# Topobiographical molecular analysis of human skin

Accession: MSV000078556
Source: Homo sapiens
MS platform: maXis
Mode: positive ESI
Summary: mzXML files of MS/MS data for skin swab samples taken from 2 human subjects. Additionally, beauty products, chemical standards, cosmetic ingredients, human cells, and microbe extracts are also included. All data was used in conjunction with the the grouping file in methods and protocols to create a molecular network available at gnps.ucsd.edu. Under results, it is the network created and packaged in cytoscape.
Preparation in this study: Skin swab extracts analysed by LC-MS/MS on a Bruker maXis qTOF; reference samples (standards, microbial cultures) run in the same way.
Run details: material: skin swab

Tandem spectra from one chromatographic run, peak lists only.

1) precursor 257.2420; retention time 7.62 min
95.085 876,
103.074 2515,
109.100 1074,
117.089 1045,
125.092 1638,
131.105 1299,
135.115 1017,
144.095 847,
149.126 1299,
153.129 1187,
159.138 1158,
163.073 1158,
173.153 1102,
257.246 10000

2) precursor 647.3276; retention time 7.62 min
195.053 2985,
221.139 3952,
331.213 3388,
337.100 6211,
365.131 4276,
379.318 5645,
411.359 3551,
524.419 3066,
527.392 10000,
528.393 3551,
567.449 3307,
602.414 4599,
625.445 3629,
639.943 2904

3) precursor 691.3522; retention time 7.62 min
93.072 1864,
142.939 2591,
337.110 1591,
379.316 2001,
395.287 2045,
571.415 10000,
572.421 3046,
590.429 2001,
591.430 2546,
611.477 3273,
637.458 1910,
651.526 1864,
689.447 2045,
689.468 2182

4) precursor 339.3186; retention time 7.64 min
117.089 412,
135.116 326,
195.173 403,
239.234 1477,
240.237 403,
257.246 2915,
258.247 671,
275.257 709,
295.190 384,
301.216 336,
303.308 326,
313.196 432,
337.105 10000,
337.235 403

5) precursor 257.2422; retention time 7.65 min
103.074 10000,
117.091 3649,
123.116 2178,
125.095 2545,
131.106 2021,
135.117 2387,
145.121 3306,
149.132 2520,
159.137 3149,
167.142 2730,
173.153 3937,
187.169 2520,
201.184 3018,
219.208 2466

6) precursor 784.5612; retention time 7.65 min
107.085 559,
109.102 459,
121.099 391,
133.086 403,
149.094 425,
177.114 459,
265.156 380,
309.277 10000,
310.281 2214,
507.291 414,
767.551 1878,
768.555 671,
781.473 470,
782.498 660

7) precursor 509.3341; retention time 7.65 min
95.086 3022,
135.116 3488,
153.092 3256,
201.157 2791,
203.179 2481,
239.234 7827,
257.247 10000,
275.255 2713,
451.356 3488,
455.353 2559,
493.403 3100,
506.351 2559,
507.330 9301,
507.365 4730

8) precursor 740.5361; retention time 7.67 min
107.083 465,
309.277 10000,
310.282 2008,
311.286 421,
365.141 354,
441.359 495,
723.522 3853,
724.531 982,
725.537 347

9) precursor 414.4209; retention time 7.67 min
92.054 1090,
131.078 1184,
133.101 1090,
372.388 1184,
394.274 1184,
394.862 1279,
396.278 1232,
396.417 10000,
397.315 1327,
397.423 5118,
398.346 1564,
411.363 1801,
412.312 2606,
412.363 2749

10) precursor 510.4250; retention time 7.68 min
133.085 1512,
137.131 316,
177.112 1102,
187.155 328,
221.140 657,
255.259 387,
283.172 2345,
299.297 715,
300.303 715,
343.326 938,
477.430 387,
493.409 10000,
494.412 2216,
495.410 457

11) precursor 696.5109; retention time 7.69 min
95.085 416,
107.089 457,
133.086 343,
177.109 620,
227.131 326,
309.278 10000,
310.281 2962,
311.282 318,
353.302 318,
441.361 335,
679.498 3487,
680.497 1347,
681.504 375,
693.426 351

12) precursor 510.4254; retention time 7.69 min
133.085 1645,
177.111 1357,
201.163 695,
227.183 542,
283.173 2238,
299.287 1407,
300.295 695,
339.285 542,
340.288 644,
343.319 967,
449.340 729,
493.408 10000,
494.412 2560,
495.414 746
